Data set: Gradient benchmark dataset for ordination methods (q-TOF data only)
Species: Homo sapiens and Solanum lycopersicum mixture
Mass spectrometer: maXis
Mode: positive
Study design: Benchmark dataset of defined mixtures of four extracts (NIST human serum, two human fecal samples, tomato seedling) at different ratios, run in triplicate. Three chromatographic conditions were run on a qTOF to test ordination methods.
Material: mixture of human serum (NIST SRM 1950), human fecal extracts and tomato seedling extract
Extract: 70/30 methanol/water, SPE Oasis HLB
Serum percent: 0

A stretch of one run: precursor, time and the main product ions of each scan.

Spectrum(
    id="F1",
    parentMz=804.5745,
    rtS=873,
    mass_to_charge=[123.115,139.076,146.981,184.073,185.077,217.119,239.242,313.203,545.446,599.503,621.484,622.484,623.522,744.505,745.481,747.489],
    I=[3.97,2.46,13.96,100.00,9.22,3.56,2.28,2.73,4.39,3.74,16.36,6.37,2.99,2.31,6.88,2.31]
)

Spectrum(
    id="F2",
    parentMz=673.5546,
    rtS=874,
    mass_to_charge=[145.098,149.130,163.147,199.146,213.161,215.180,227.142,245.154,259.168,309.257,310.261,319.241,337.252,338.254,355.262,356.267,357.272,373.273],
    I=[6.61,7.53,7.13,7.90,4.97,7.48,10.04,20.07,5.99,49.95,16.24,10.13,46.12,9.25,100.00,27.20,9.37,7.01]
)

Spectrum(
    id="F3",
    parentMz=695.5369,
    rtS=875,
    mass_to_charge=[153.128,159.117,171.110,262.250,311.139,323.254,324.264,337.226,395.260,396.265,425.151,447.288,522.534,552.534,553.517,571.481,572.481,693.513],
    I=[15.08,17.02,14.72,15.43,13.65,27.49,13.65,31.22,100.00,21.64,14.19,14.54,17.38,28.38,14.54,15.96,27.84,25.53]
)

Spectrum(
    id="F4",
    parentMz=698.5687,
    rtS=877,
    mass_to_charge=[91.052,245.225,250.253,256.261,262.252,263.256,264.261,280.262,281.267,337.238,395.243,500.484,518.494,519.502,571.467,680.544,695.517,696.528],
    I=[2.34,2.31,8.58,5.64,100.00,21.64,2.18,17.24,3.05,2.04,3.04,4.24,5.37,2.06,3.07,4.61,19.90,16.14]
)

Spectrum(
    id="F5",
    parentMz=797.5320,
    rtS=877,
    mass_to_charge=[93.069,161.132,173.127,184.072,185.038,185.075,231.134,243.085,262.223,301.212,335.256,497.311,519.293,520.297,521.307,538.529,629.466,635.439],
    I=[2.21,2.57,2.78,24.86,2.55,3.96,2.52,3.65,2.78,2.26,12.15,3.63,100.00,21.67,3.14,3.35,2.75,2.57]
)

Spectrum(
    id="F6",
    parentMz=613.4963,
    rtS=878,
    mass_to_charge=[109.100,123.115,133.100,145.100,149.132,159.117,173.134,187.146,189.158,259.208,261.218,333.241,335.256,336.260,337.273,355.074,595.468,596.475],
    I=[30.99,31.22,37.89,37.05,41.89,35.70,32.44,34.49,31.22,46.84,88.16,34.49,100.00,45.52,57.97,32.69,54.10,31.22]
)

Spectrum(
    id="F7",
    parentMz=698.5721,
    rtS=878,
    mass_to_charge=[250.253,256.265,262.252,263.256,264.260,280.264,281.266,500.480,502.491,518.491,519.498,680.544,681.546],
    I=[8.62,3.95,100.00,22.11,2.45,12.67,2.87,5.22,2.52,8.19,3.59,2.62,2.10]
)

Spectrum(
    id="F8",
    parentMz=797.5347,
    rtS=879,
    mass_to_charge=[184.074,243.086,335.257,336.263,497.312,519.293,520.296,521.298],
    I=[2.04,2.85,6.40,3.23,3.20,100.00,24.57,5.27]
)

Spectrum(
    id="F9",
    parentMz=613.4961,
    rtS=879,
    mass_to_charge=[109.101,121.100,133.100,135.117,147.116,149.132,159.116,161.132,173.133,175.148,187.147,259.205,261.221,333.244,335.257,337.273,521.436,595.472],
    I=[36.83,33.39,28.80,36.95,41.15,31.30,39.90,29.58,48.81,27.55,26.17,53.35,71.59,29.61,100.00,50.58,27.17,45.86]
)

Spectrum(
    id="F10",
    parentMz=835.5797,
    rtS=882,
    mass_to_charge=[109.103,121.098,123.119,145.102,149.131,171.117,175.150,184.073,259.206,261.221,329.154,333.239,335.259,336.261,337.279,375.130,595.473,835.588],
    I=[6.99,5.15,6.53,5.70,8.78,4.97,5.24,91.94,11.73,22.45,5.70,10.58,100.00,23.00,12.83,4.88,8.97,5.47]
)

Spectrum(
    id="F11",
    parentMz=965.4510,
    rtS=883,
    mass_to_charge=[127.037,497.316,519.293,520.310,797.518,798.422,798.521,799.522],
    I=[2.52,2.49,8.51,2.58,100.00,2.58,48.66,10.16]
)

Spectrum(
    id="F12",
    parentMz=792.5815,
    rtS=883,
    mass_to_charge=[95.079,109.101,121.101,149.130,159.113,161.130,184.075,187.148,233.227,259.210,261.222,317.243,333.247,335.258,336.262,337.268,519.292,595.473],
    I=[5.65,13.70,10.53,10.77,6.87,5.65,43.73,8.24,5.80,15.80,38.62,6.97,5.90,100.00,28.27,7.46,20.78,10.58]
)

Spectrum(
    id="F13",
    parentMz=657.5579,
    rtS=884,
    mass_to_charge=[121.100,147.115,149.133,175.145,189.163,201.164,215.180,229.193,243.210,247.241,261.187,265.246,283.265,339.262,357.280,358.282,401.266,402.272],
    I=[5.50,5.71,9.16,6.57,5.43,9.58,7.92,5.94,11.04,6.87,6.90,5.99,5.96,5.31,100.00,20.64,29.91,8.85]
)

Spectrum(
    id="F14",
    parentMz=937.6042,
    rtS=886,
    mass_to_charge=[137.055,145.044,313.258,335.258,497.326,519.323,659.360,660.366,681.345,682.360,683.357,769.436,797.512,798.518,799.533],
    I=[9.95,10.83,20.39,17.63,10.20,9.82,100.00,36.65,24.17,16.75,24.17,10.57,79.61,25.94,12.46]
)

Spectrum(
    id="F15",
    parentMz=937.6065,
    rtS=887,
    mass_to_charge=[313.274,335.253,347.103,497.302,659.360,660.367,661.377,681.346,682.350,683.353,775.531,776.538],
    I=[7.86,11.14,9.07,6.65,100.00,29.90,7.68,79.31,24.40,8.09,21.80,10.94]
)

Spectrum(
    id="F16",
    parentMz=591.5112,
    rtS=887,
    mass_to_charge=[95.085,109.099,121.101,135.115,149.131,159.116,163.147,173.133,239.236,243.210,257.248,261.220,262.224,313.273,314.276,335.259,336.260,573.493],
    I=[11.15,8.87,10.47,9.79,13.32,9.86,6.86,8.09,8.12,17.92,8.18,45.80,12.05,100.00,28.66,54.64,15.09,6.63]
)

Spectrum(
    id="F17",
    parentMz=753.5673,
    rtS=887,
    mass_to_charge=[95.083,105.071,149.132,184.071,243.210,261.220,303.233,313.274,314.279,335.257,336.261,337.267,573.486,574.484,709.379,710.378,711.376,712.388],
    I=[7.56,5.40,4.22,7.02,5.77,35.01,5.09,100.00,17.43,36.04,10.06,4.00,6.38,4.51,32.20,23.58,39.14,13.28]
)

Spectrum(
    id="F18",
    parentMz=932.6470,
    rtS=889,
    mass_to_charge=[91.037,173.138,180.089,239.235,243.220,261.221,262.228,313.274,314.277,317.249,335.258,336.261,337.260,573.491,574.491,591.494,659.356,681.340],
    I=[4.41,4.49,4.09,8.10,7.86,30.22,3.97,100.00,19.57,5.94,95.46,13.83,6.26,36.84,11.55,7.90,9.22,17.80]
)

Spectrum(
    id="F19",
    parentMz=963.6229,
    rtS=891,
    mass_to_charge=[85.031,97.029,147.066,347.087,365.105,373.121,521.300,681.337,683.366,684.358],
    I=[22.58,28.78,16.36,16.78,17.61,16.15,19.88,20.71,100.00,31.27]
)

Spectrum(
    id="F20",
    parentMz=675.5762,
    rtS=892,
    mass_to_charge=[135.113,147.112,149.131,177.164,191.180,195.138,215.177,221.156,233.152,261.184,263.202,265.254,275.202,283.256,321.259,339.268,357.278,358.282],
    I=[6.55,4.71,5.56,5.22,4.74,7.73,9.73,9.38,5.18,6.26,5.25,6.20,6.20,4.71,7.57,11.54,100.00,23.12]
)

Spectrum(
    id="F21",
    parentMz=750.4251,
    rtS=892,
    mass_to_charge=[161.134,184.072,243.211,261.215,313.272,335.258,693.336,709.242,709.380,710.382,711.290,711.377,712.382],
    I=[2.11,4.06,3.26,3.00,4.66,5.34,2.78,3.36,100.00,47.83,4.79,48.80,16.33]
)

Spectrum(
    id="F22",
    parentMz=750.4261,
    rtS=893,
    mass_to_charge=[173.132,184.077,313.272,335.262,693.349,709.189,709.379,710.383,711.277,711.379,712.389,713.384],
    I=[2.01,2.42,3.23,2.39,3.56,2.08,100.00,48.66,2.84,49.68,10.13,3.53]
)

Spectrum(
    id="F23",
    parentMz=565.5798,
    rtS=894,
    mass_to_charge=[145.067,257.270,275.206,281.291,282.210,282.238,282.278,283.283,284.290,299.300,309.327,310.311,311.315,312.323,327.337,328.325,565.572],
    I=[3.94,4.22,4.08,9.68,3.89,8.02,100.00,28.71,12.29,17.65,9.68,88.04,29.03,4.89,19.36,4.55,4.65]
)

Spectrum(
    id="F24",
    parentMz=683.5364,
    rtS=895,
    mass_to_charge=[121.102,125.019,135.119,161.130,163.139,169.026,187.146,195.009,261.223,311.258,401.206,401.264,402.270,403.279,404.289,571.471,572.469,573.480],
    I=[3.70,5.80,2.46,2.43,2.61,3.73,3.41,2.36,5.77,9.70,2.64,100.00,30.10,8.75,3.11,9.89,3.11,5.84]
)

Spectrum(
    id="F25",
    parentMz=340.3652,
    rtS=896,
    mass_to_charge=[102.089,121.103,122.106,135.116,172.170,180.179,240.230],
    I=[46.11,33.01,28.97,100.00,24.62,27.72,29.91]
)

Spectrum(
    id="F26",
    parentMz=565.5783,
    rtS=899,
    mass_to_charge=[281.293,282.279,283.282,299.305,300.309,309.326,310.310,311.313,327.338,328.338],
    I=[13.70,100.00,20.14,18.40,4.68,15.97,97.07,26.32,14.94,2.67]
)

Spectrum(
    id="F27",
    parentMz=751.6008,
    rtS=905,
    mass_to_charge=[109.101,135.117,163.148,181.123,195.139,215.181,221.150,247.170,321.258,339.265,357.277,358.281,359.291,625.432,709.377,710.385,711.383,712.381],
    I=[4.37,4.00,5.36,3.81,9.91,4.90,5.11,5.46,4.62,6.45,100.00,20.74,8.97,5.02,91.36,35.35,56.79,17.18]
)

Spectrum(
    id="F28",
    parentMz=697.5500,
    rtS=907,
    mass_to_charge=[135.115,161.133,175.150,201.163,205.153,264.269,321.255,323.255,324.253,337.278,339.271,414.294,415.299,571.470,572.488,573.494,695.538],
    I=[46.10,37.93,35.69,33.44,22.48,24.73,39.33,100.00,28.94,36.82,78.67,92.98,28.10,29.23,25.29,24.45,28.10]
)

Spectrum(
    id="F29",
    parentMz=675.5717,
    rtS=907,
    mass_to_charge=[163.147,175.146,195.137,201.164,207.138,215.180,221.152,247.169,247.241,261.182,265.251,275.201,283.260,311.271,321.257,339.269,357.277,358.282],
    I=[5.76,6.02,6.54,5.33,5.53,9.01,6.99,8.58,6.34,8.14,11.56,6.79,6.21,6.56,5.46,12.19,100.00,26.15]
)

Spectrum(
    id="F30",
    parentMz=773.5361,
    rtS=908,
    mass_to_charge=[184.073,237.225,277.174,295.184,303.085,358.288,413.198,415.280,493.267,495.293,519.291,520.300,521.315,606.425,615.466,729.453,771.510,771.570],
    I=[65.20,13.75,17.48,20.92,14.33,13.75,31.65,14.47,16.04,100.00,47.71,17.48,18.49,14.04,16.04,24.79,18.91,16.76]
)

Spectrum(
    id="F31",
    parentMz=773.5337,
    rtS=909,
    mass_to_charge=[97.027,127.033,135.116,183.061,184.073,237.205,311.260,336.264,413.191,473.315,493.282,495.293,496.292,497.302,519.292,520.291,521.315,613.455],
    I=[6.42,5.95,5.57,5.53,36.49,7.40,8.46,5.70,6.38,7.48,9.36,100.00,22.79,12.88,60.79,16.75,8.46,5.36]
)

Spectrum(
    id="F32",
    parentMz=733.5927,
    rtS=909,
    mass_to_charge=[135.115,149.130,163.148,184.072,189.170,195.138,215.177,221.154,247.168,263.199,275.200,323.276,339.267,341.279,357.278,358.282,359.293,360.302],
    I=[8.61,14.28,7.31,47.27,8.82,13.64,9.53,9.29,9.13,9.76,6.09,6.59,9.06,8.18,100.00,15.08,40.62,7.15]
)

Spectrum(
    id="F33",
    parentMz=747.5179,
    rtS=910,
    mass_to_charge=[159.115,185.043,203.150,239.239,243.086,307.225,311.255,313.273,357.277,359.294,469.282,491.261,492.264,493.256,497.309,498.309,709.377,710.378],
    I=[3.52,5.28,3.36,3.76,4.84,13.02,6.04,5.11,21.32,5.40,3.43,100.00,27.81,3.44,48.96,9.96,24.48,4.93]
)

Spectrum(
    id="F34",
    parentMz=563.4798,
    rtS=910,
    mass_to_charge=[109.099,121.102,135.118,173.131,215.180,233.190,281.296,282.280,283.284,299.309,307.228,308.234,309.327,310.311,311.314,313.276,314.277,327.336],
    I=[11.40,17.05,24.22,12.50,44.19,37.79,19.59,100.00,12.68,14.31,45.43,11.44,14.22,89.26,22.13,87.55,15.54,19.71]
)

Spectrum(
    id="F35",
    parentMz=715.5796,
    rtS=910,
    mass_to_charge=[135.115,149.133,163.146,177.164,181.124,189.159,195.139,207.140,209.153,217.198,249.189,263.198,323.280,341.278,357.280,358.283,359.295,360.297],
    I=[13.45,18.40,10.48,11.77,12.19,10.52,16.09,8.27,11.21,9.46,11.11,11.40,9.56,9.79,100.00,27.51,69.73,11.63]
)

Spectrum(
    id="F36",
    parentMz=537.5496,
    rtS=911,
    mass_to_charge=[256.261,281.297,282.280,283.281,284.287,299.305,300.306],
    I=[2.02,15.15,100.00,19.46,4.02,8.89,3.71]
)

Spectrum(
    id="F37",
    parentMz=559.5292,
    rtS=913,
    mass_to_charge=[91.056,111.081,135.113,233.188,252.267,253.105,313.270,334.235,338.224,352.246],
    I=[38.28,44.02,40.20,63.19,48.35,43.56,86.14,100.00,43.07,84.74]
)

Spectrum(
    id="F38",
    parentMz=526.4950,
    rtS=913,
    mass_to_charge=[135.117,183.176,219.212,224.238,225.237,236.237,237.242,254.247,264.266,272.263],
    I=[2.07,2.31,2.23,21.80,3.34,100.00,14.67,9.42,4.50,2.11]
)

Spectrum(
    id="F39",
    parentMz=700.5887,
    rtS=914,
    mass_to_charge=[252.270,253.273,256.265,264.268,265.272,282.279,283.281,502.497,503.494,504.517,520.510,521.509,571.461,682.549,683.548,697.527,698.539],
    I=[11.93,2.78,2.87,100.00,18.32,7.90,4.83,4.05,2.31,4.35,10.42,2.72,2.57,3.68,2.65,5.39,3.83]
)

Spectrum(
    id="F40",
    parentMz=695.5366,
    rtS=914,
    mass_to_charge=[159.115,226.963,241.200,253.244,321.239,322.250,357.272,397.266,571.467,693.513],
    I=[5.00,3.77,5.29,3.92,100.00,17.78,4.11,4.75,4.16,3.87]
)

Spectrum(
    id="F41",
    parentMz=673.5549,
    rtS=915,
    mass_to_charge=[141.127,147.119,149.130,207.140,215.177,235.169,245.231,253.254,261.188,263.201,275.201,281.246,299.258,300.258,321.259,339.270,357.279,358.284],
    I=[16.31,8.42,8.15,10.06,8.95,8.73,8.15,17.72,9.34,7.81,11.47,18.68,93.31,18.07,8.34,10.90,100.00,25.27]
)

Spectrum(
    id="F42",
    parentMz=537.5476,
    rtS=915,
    mass_to_charge=[281.296,282.278,283.281,299.305,300.308],
    I=[12.93,100.00,16.48,13.98,3.13]
)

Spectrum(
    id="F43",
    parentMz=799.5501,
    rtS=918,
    mass_to_charge=[109.097,145.103,184.074,185.040,201.164,335.214,335.263,337.275,338.270,497.309,519.290,520.295,521.216,521.307,522.309,523.319,637.492,797.507],
    I=[3.94,3.10,5.73,4.02,3.04,3.04,5.47,6.98,3.61,3.07,100.00,18.09,3.04,86.18,23.59,3.68,4.30,4.68]
)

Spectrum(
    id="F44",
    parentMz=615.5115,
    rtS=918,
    mass_to_charge=[121.100,133.102,135.115,137.131,145.101,147.114,149.133,161.132,163.147,215.184,259.203,261.220,335.260,337.269,338.279,523.456,541.462,597.486],
    I=[39.44,33.72,34.09,37.84,47.62,38.59,45.37,46.29,44.99,29.39,36.24,100.00,77.93,81.68,33.24,39.27,47.99,55.69]
)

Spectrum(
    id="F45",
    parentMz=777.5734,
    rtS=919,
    mass_to_charge=[107.085,184.076,245.223,259.205,261.219,262.223,263.234,335.258,336.254,337.274,338.278,339.295,389.269,597.482,615.497,616.491,759.535,774.506],
    I=[15.54,28.81,10.90,14.84,33.96,14.89,11.71,88.33,15.94,100.00,14.55,8.98,9.68,13.56,13.51,11.88,9.33,10.84]
)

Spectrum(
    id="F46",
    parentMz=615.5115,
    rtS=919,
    mass_to_charge=[95.084,107.084,109.100,121.099,133.100,135.115,145.101,147.117,149.132,161.132,173.132,243.210,261.219,335.257,337.272,541.463,597.486,598.491],
    I=[44.22,34.26,46.45,47.91,33.43,46.06,41.94,35.14,35.28,40.42,38.03,35.61,61.64,77.00,100.00,31.48,83.60,31.26]
)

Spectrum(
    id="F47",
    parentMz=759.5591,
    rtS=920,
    mass_to_charge=[95.087,117.071,121.100,135.117,147.116,163.151,184.072,185.076,187.145,201.166,259.212,261.221,289.220,335.254,337.272,338.268,757.537,759.555],
    I=[6.24,9.41,9.67,6.33,5.89,7.43,100.00,10.99,5.49,5.98,7.17,11.16,5.45,9.41,18.12,5.10,7.47,9.23]
)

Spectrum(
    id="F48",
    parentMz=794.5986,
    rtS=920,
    mass_to_charge=[121.098,135.121,157.132,161.132,163.147,175.131,184.073,261.216,335.259,336.260,337.274,338.273,339.282,519.293,521.313,597.485,598.494,615.503],
    I=[14.53,8.44,7.69,9.97,11.05,9.46,44.26,17.15,84.08,15.61,100.00,23.75,10.37,20.63,18.18,26.44,7.52,12.82]
)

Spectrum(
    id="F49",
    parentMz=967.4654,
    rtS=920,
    mass_to_charge=[115.077,409.264,519.295,521.307,799.398,799.527,800.535,801.539,802.547],
    I=[2.92,2.65,7.96,3.00,2.52,100.00,43.99,14.25,2.92]
)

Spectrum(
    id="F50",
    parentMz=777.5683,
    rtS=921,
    mass_to_charge=[107.084,109.101,135.113,145.102,149.131,159.116,184.073,245.226,261.221,335.258,336.261,337.273,338.276,369.236,371.258,597.479,615.494,759.546],
    I=[9.89,14.72,11.79,10.28,26.34,11.02,20.14,13.29,29.61,90.04,15.66,100.00,22.89,10.16,12.48,13.09,28.32,13.46]
)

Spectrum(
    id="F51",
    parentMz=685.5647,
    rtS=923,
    mass_to_charge=[149.127,159.116,169.029,175.067,187.040,195.004,215.129,243.208,261.217,311.254,331.258,401.257,571.468,572.441,572.477,573.480,574.484,683.534],
    I=[27.30,28.60,53.28,25.98,25.20,43.58,23.88,28.87,56.45,30.46,27.82,28.87,97.10,51.18,100.00,67.74,25.46,54.87]
)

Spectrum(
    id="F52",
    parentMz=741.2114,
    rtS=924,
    mass_to_charge=[149.044,167.055,184.073,225.043,239.095,262.252,281.052,285.006,299.062,300.063,301.059,344.976,355.070,359.028,360.025,361.025,415.037,429.093],
    I=[9.00,44.80,9.91,24.87,36.77,8.42,10.66,7.77,100.00,33.28,11.21,16.19,12.90,43.02,15.89,9.20,18.10,8.67]
)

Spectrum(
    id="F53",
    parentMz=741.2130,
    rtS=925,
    mass_to_charge=[149.044,167.055,225.043,239.095,240.096,281.051,285.009,299.062,300.062,301.060,341.020,344.976,355.070,359.029,360.029,361.025,415.035,416.037],
    I=[9.44,39.31,22.33,29.15,8.74,15.16,11.08,100.00,27.34,13.05,8.32,16.76,14.92,49.19,13.54,7.59,14.45,6.58]
)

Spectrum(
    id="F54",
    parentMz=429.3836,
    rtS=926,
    mass_to_charge=[95.084,135.080,149.096,163.109,165.091,166.091,173.135,175.112,177.088,187.108,191.106,203.107,204.117,205.123,206.126,219.138,221.227,233.154],
    I=[4.64,4.48,14.49,14.94,100.00,6.93,3.99,12.46,20.87,6.29,19.82,4.10,3.84,22.95,5.15,12.55,3.90,7.49]
)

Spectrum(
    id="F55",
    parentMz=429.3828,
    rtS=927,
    mass_to_charge=[135.079,137.096,139.075,149.095,159.116,163.112,165.091,166.093,175.111,177.091,177.128,187.111,191.106,201.126,205.122,206.126,219.138,233.153],
    I=[4.50,6.57,4.20,17.86,3.90,20.97,100.00,10.25,6.14,28.93,3.95,5.68,22.96,5.55,23.82,4.03,10.66,7.60]
)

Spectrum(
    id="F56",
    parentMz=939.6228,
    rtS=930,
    mass_to_charge=[313.271,336.192,497.318,575.507,659.333,659.368,660.371,683.364],
    I=[32.64,35.12,28.01,32.64,55.35,77.31,63.46,100.00]
)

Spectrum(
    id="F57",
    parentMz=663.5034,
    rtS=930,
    mass_to_charge=[151.110,188.095,334.244,421.268,479.252,494.485,495.264,497.257,551.327,576.464,591.365,645.457,663.496],
    I=[5.52,4.25,5.36,20.10,4.42,6.90,21.83,4.70,7.73,15.25,4.59,6.74,100.00]
)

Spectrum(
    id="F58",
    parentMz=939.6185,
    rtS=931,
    mass_to_charge=[165.169,313.280,659.299,659.356,660.368,683.367,684.317,684.368,685.377,777.545,778.550],
    I=[9.11,12.94,10.87,71.32,35.70,100.00,9.94,43.04,9.32,34.06,10.66]
)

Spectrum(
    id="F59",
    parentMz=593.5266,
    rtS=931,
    mass_to_charge=[95.085,109.099,111.117,133.096,163.149,175.152,239.238,245.223,257.251,263.238,310.307,313.273,314.276,315.280,337.275,338.279,575.505,576.509],
    I=[9.86,10.46,6.85,6.60,8.34,5.56,12.63,8.47,12.06,18.91,5.03,100.00,27.73,5.34,78.86,16.74,18.82,5.45]
)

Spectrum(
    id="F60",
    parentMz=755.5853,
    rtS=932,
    mass_to_charge=[107.086,109.101,123.115,163.144,184.071,189.161,245.224,263.248,264.248,305.255,313.273,314.279,337.276,338.274,575.496,576.474,576.511,643.455],
    I=[6.23,14.33,9.31,5.07,15.05,4.63,14.54,9.63,7.39,6.59,100.00,20.76,74.37,22.01,25.61,4.87,15.54,6.71]
)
